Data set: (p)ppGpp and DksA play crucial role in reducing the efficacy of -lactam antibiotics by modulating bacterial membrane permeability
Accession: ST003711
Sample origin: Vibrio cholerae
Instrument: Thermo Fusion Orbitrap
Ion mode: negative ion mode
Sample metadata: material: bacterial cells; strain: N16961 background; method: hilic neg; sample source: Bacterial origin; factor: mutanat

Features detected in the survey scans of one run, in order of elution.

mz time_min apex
324.9138 1.50 9.5e3
134.8647 1.50 8.5e3
238.8011 1.50 7.4e3
226.9366 1.50 6.9e3
162.9393 1.50 6.6e3
678.4314 1.50 6.5e3
520.5545 1.50 5.8e3
412.7084 1.50 5.3e3
118.9267 1.50 5.2e3
137.0243 1.53 4.0e4
134.9433 1.53 2.3e4
290.8405 1.53 1.4e4
160.9412 1.53 1.2e4
172.9579 1.53 1.1e4
280.8118 1.53 1.1e4
312.7338 1.53 1.0e4
310.8983 1.53 8.4e3
316.7283 1.53 8.1e3
134.9255 1.53 6.3e3
158.1266 1.53 5.9e3
390.8151 1.53 5.1e3
348.8045 1.53 4.6e3
118.9181 1.56 3.9e4
229.9889 1.56 1.5e4
314.8850 1.56 1.2e4
143.9784 1.56 1.1e4
406.9494 1.56 7.9e3
391.0211 1.56 7.8e3
356.7416 1.56 7.6e3
248.9734 1.56 7.3e3
240.7983 1.56 7.1e3
284.8954 1.56 7.0e3
386.6662 1.56 6.6e3
338.9294 1.56 6.2e3
123.9019 1.56 6.2e3
88.0402 1.56 5.8e3
296.7599 1.56 5.8e3
135.9208 1.59 4.3e4
102.9567 1.59 2.5e4
116.9723 1.59 2.3e4
99.9256 1.59 1.6e4
133.0505 1.59 1.4e4
276.8248 1.59 1.2e4
121.0402 1.59 1.1e4
374.8019 1.59 8.4e3
130.0872 1.59 8.2e3
220.9990 1.59 7.8e3
398.8464 1.59 7.8e3
366.7704 1.59 7.3e3
108.0215 1.59 7.2e3
286.8537 1.59 6.4e3
316.8825 1.59 5.8e3
356.8358 1.59 5.8e3
276.8640 1.59 5.7e3
83.0361 1.59 5.6e3
190.8610 1.59 5.5e3
283.7863 1.59 5.4e3
352.7547 1.59 5.3e3
372.6898 1.59 5.3e3
304.8563 1.59 5.2e3
120.9287 1.59 5.1e3
324.7599 1.59 5.1e3
388.8176 1.59 4.9e3
85.9994 1.59 4.8e3
120.9276 1.62 2.7e4
87.0450 1.62 2.4e4
117.9285 1.62 2.3e4
300.8693 1.62 2.0e4
268.7933 1.62 1.5e4
266.7961 1.62 1.5e4
292.8378 1.62 1.3e4
359.7161 1.62 1.1e4
104.9537 1.62 1.0e4
282.8089 1.62 1.0e4
114.9339 1.62 9.9e3
162.9398 1.62 9.7e3
145.9496 1.62 9.0e3
278.8221 1.62 8.6e3
364.7730 1.62 8.1e3
384.8308 1.62 7.5e3
116.0715 1.62 7.4e3
135.9023 1.62 5.8e3
118.0409 1.62 5.1e3
177.9031 1.62 5.1e3
350.7574 1.62 4.7e3
368.7680 1.62 4.6e3
259.8163 1.65 4.2e4
119.9468 1.65 3.8e4
146.9658 1.65 1.5e4
137.9178 1.65 1.4e4
121.9439 1.65 1.4e4
986.1117 1.65 1.3e4
261.8926 1.65 1.2e4
219.8454 1.65 1.2e4
213.8798 1.65 9.7e3
990.1052 1.65 8.6e3
96.0089 1.65 8.4e3
241.0830 1.65 7.7e3
93.0344 1.65 7.4e3
672.4109 1.65 7.0e3
285.7835 1.65 6.8e3
160.9354 1.65 5.6e3
125.9287 1.65 5.0e3
372.9884 1.65 4.6e3
92.0252 1.65 4.6e3
110.0246 1.65 4.4e3
85.0042 1.65 4.4e3
466.5852 1.68 3.8e4
404.6324 1.68 3.7e4
558.4892 1.68 3.7e4
314.7259 1.68 3.6e4
410.6242 1.68 3.5e4
554.4948 1.68 3.5e4
464.5879 1.68 3.4e4
390.6555 1.68 3.0e4
486.5541 1.68 2.9e4
540.5179 1.68 2.8e4
632.4220 1.68 2.8e4
706.3544 1.68 2.7e4
155.8655 1.68 2.7e4
630.4249 1.68 2.6e4
478.5650 1.68 2.6e4
392.6528 1.68 2.5e4
542.5154 1.68 2.5e4
538.5208 1.68 2.4e4
614.4508 1.68 2.4e4
468.5826 1.68 2.2e4
128.9990 1.68 2.2e4
688.3832 1.68 2.2e4
704.3575 1.68 2.2e4
708.3518 1.68 2.0e4
690.3806 1.68 1.9e4
616.4480 1.68 1.8e4
320.7175 1.68 1.8e4
138.0559 1.68 1.8e4
388.6582 1.68 1.8e4
628.4274 1.68 1.8e4
98.9667 1.68 1.7e4
692.3782 1.68 1.7e4
244.7874 1.68 1.7e4
394.6500 1.68 1.7e4
634.4193 1.68 1.6e4
130.9961 1.68 1.6e4
412.6214 1.68 1.5e4
552.4978 1.68 1.4e4
988.1082 1.68 1.3e4
612.4539 1.68 1.3e4
300.7490 1.68 1.3e4
764.3135 1.68 1.2e4
618.4452 1.68 1.1e4
702.3601 1.68 1.1e4
106.0409 1.68 1.1e4
636.4169 1.68 1.0e4
223.0289 1.68 1.0e4
544.5126 1.68 1.0e4
536.5266 1.68 9.7e3
470.5797 1.68 9.4e3
713.4566 1.68 9.2e3
686.3870 1.68 8.9e3
992.1029 1.68 8.6e3
711.4593 1.68 8.5e3
562.4839 1.68 8.3e3
598.4782 1.68 8.0e3
302.7462 1.68 7.9e3
762.3165 1.68 7.9e3
674.4073 1.68 7.5e3
766.3109 1.68 7.4e3
984.1138 1.68 6.0e3
194.9058 1.71 4.7e4
293.0548 1.71 4.5e4
556.4920 1.71 4.2e4
277.0598 1.71 3.9e4
166.8348 1.71 3.6e4
186.8285 1.71 3.3e4
242.7903 1.71 3.2e4
132.9001 1.71 2.9e4
240.7932 1.71 2.9e4
262.7590 1.71 2.6e4
560.4865 1.71 2.6e4
164.8378 1.71 2.4e4
137.8917 1.71 2.3e4
166.8365 1.71 2.2e4
329.1528 1.71 2.0e4
168.8575 1.71 1.8e4
100.9335 1.71 1.7e4
155.9110 1.71 1.7e4
338.6890 1.71 1.6e4
166.8605 1.71 1.5e4
161.8422 1.71 1.5e4
176.0386 1.71 1.4e4
135.9709 1.71 1.4e4
168.8319 1.71 1.3e4
159.8450 1.71 1.3e4
279.0569 1.71 1.2e4
780.2872 1.71 1.2e4
158.8466 1.71 1.2e4
778.2897 1.71 1.0e4
710.3492 1.71 9.3e3
116.0038 1.71 8.8e3
215.0232 1.71 8.5e3
163.8393 1.71 7.2e3
139.0399 1.71 6.8e3
782.2842 1.71 6.5e3
330.0978 1.71 5.2e3
331.1498 1.71 5.2e3
305.0821 1.71 4.4e3
115.9205 1.74 3.7e4
208.9346 1.74 3.6e4
222.9681 1.74 3.3e4
130.8890 1.74 2.8e4
229.0289 1.74 2.7e4
128.8920 1.74 2.5e4
166.9837 1.74 2.3e4
181.0506 1.74 2.2e4
210.9316 1.74 1.9e4
170.9968 1.74 1.4e4
202.9605 1.74 1.2e4
221.9707 1.74 1.0e4
237.8349 1.74 8.8e3
132.8862 1.74 8.4e3
144.9233 1.74 7.4e3
173.0042 1.74 7.1e3
298.1565 1.74 5.3e3
204.9574 1.74 5.3e3
112.8969 1.77 4.7e4
146.8666 1.77 3.4e4
144.8696 1.77 3.1e4
148.8637 1.77 9.0e3
505.9672 1.79 1.0e4
94.9806 1.79 8.8e3
159.9391 1.79 8.1e3
483.9191 1.79 5.8e3
345.0609 1.82 3.3e4
948.7460 1.82 1.1e4
847.4723 1.82 8.8e3
166.0509 1.85 4.3e4
988.9883 1.85 1.2e4
114.8940 1.85 9.0e3
146.9965 1.85 6.9e3
165.0192 1.88 3.5e4
310.0876 1.88 1.8e4
842.9857 1.88 1.7e4
683.9756 1.88 8.9e3
180.8400 1.88 6.8e3
880.3183 1.91 8.4e3
848.4716 1.91 7.7e3
704.3068 1.91 7.5e3
168.0665 1.91 7.2e3
298.0701 1.94 4.4e4
300.0672 1.94 1.7e4
665.6431 1.94 1.0e4
951.7420 1.94 8.8e3
507.2985 1.94 7.9e3
844.3171 1.97 2.3e4
845.6484 1.97 1.9e4
950.2439 1.97 1.7e4
161.9051 1.97 1.4e4
846.9792 1.97 1.2e4
473.4543 1.97 1.1e4
945.2608 1.97 8.4e3
666.9743 1.97 8.4e3
840.7431 1.97 7.4e3
339.2002 2.00 3.7e4
420.2506 2.00 3.2e4
846.3142 2.00 1.6e4
163.9021 2.00 1.6e4
930.2631 2.00 1.3e4
218.9026 2.00 1.1e4
946.2574 2.00 9.9e3
478.2941 2.03 3.9e4
216.9055 2.03 2.1e4
876.2612 2.03 1.0e4
137.0355 2.06 2.9e4
844.2376 2.06 1.2e4
507.9643 2.06 6.7e3
465.9851 2.09 1.7e4
891.0101 2.09 1.7e4
604.9978 2.09 1.6e4
277.4782 2.09 1.5e4
728.6718 2.09 1.4e4
214.9085 2.09 1.4e4
842.3198 2.09 1.3e4
483.3200 2.09 1.3e4
929.7635 2.09 1.3e4
543.4932 2.09 1.2e4
644.3266 2.09 9.6e3
985.6593 2.09 9.2e3
551.9940 2.12 2.8e4
839.7529 2.12 1.6e4
836.7584 2.12 1.5e4
843.6515 2.12 1.5e4
700.9783 2.12 1.4e4
694.3349 2.12 1.2e4
596.4962 2.12 1.1e4
338.9490 2.12 9.6e3
220.9379 2.15 2.4e4
604.3320 2.15 1.2e4
763.3412 2.15 1.2e4
782.0070 2.15 9.7e3
893.5060 2.15 9.0e3
930.3391 2.15 8.9e3
474.4528 2.15 8.2e3
872.0107 2.18 3.3e4
872.6765 2.18 2.9e4
764.6730 2.18 2.6e4
977.3513 2.18 2.5e4
927.0114 2.18 2.2e4
553.9913 2.18 1.9e4
945.3438 2.18 1.8e4
731.0014 2.18 1.5e4
942.6818 2.18 1.4e4
976.6859 2.18 1.4e4
639.6672 2.18 1.3e4
700.3126 2.18 1.3e4
696.3320 2.18 1.3e4
986.9908 2.18 1.3e4
818.3420 2.18 1.3e4
836.3426 2.18 1.3e4
703.6408 2.18 1.3e4
916.5129 2.18 1.1e4
505.3016 2.18 1.0e4
846.9799 2.18 1.0e4
680.3282 2.18 9.8e3
639.0013 2.18 9.2e3
478.6603 2.18 8.6e3
944.5125 2.21 4.5e4
978.0177 2.21 3.7e4
841.0035 2.21 3.0e4
944.6794 2.21 2.3e4
675.6687 2.21 2.3e4
640.3329 2.21 2.3e4
844.9831 2.21 2.1e4
642.3299 2.21 2.1e4
930.7620 2.21 2.1e4
445.9876 2.21 2.0e4
983.3433 2.21 2.0e4
444.6561 2.21 2.0e4
947.5074 2.21 1.9e4
702.3096 2.21 1.6e4
656.6695 2.21 1.5e4
606.9943 2.21 1.5e4
870.6790 2.21 1.4e4
461.6583 2.21 1.4e4
843.7378 2.21 1.3e4
589.3266 2.21 1.3e4
733.3317 2.21 1.2e4
948.2482 2.21 1.2e4
982.3456 2.21 1.1e4
786.0024 2.21 1.1e4
674.3374 2.21 9.9e3
950.9897 2.21 7.0e3
515.9928 2.24 4.9e4
331.4800 2.24 4.4e4
302.9813 2.24 4.1e4
659.9978 2.24 4.0e4
553.3256 2.24 3.7e4
383.4847 2.24 3.6e4
834.6785 2.24 3.5e4
783.6721 2.24 3.5e4
551.3285 2.24 3.5e4
660.6635 2.24 3.5e4
765.3384 2.24 3.4e4
516.6585 2.24 3.2e4
658.0008 2.24 3.0e4
435.4893 2.24 2.9e4
479.9916 2.24 2.8e4
437.4865 2.24 2.8e4
384.4833 2.24 2.4e4
462.3240 2.24 2.3e4
445.3217 2.24 2.3e4
488.4927 2.24 2.2e4
381.4878 2.24 2.2e4
427.6542 2.24 2.2e4
661.3290 2.24 2.0e4
434.4909 2.24 2.0e4
641.6644 2.24 2.0e4
768.6672 2.24 1.9e4
466.9837 2.24 1.9e4
702.9754 2.24 1.8e4
501.6536 2.24 1.8e4
587.3298 2.24 1.8e4
300.9843 2.24 1.6e4
492.4868 2.24 1.6e4
438.4850 2.24 1.6e4
332.4786 2.24 1.6e4
932.7587 2.24 1.6e4
764.0068 2.24 1.5e4
875.3389 2.24 1.5e4
426.3226 2.24 1.5e4
606.3289 2.24 1.4e4
514.9941 2.24 1.4e4
487.4943 2.24 1.4e4
554.6567 2.24 1.4e4
624.6623 2.24 1.3e4
352.9889 2.24 1.3e4
405.9922 2.24 1.3e4
929.6736 2.24 1.3e4
924.3487 2.24 1.3e4
353.9875 2.24 1.2e4
447.3189 2.24 1.2e4
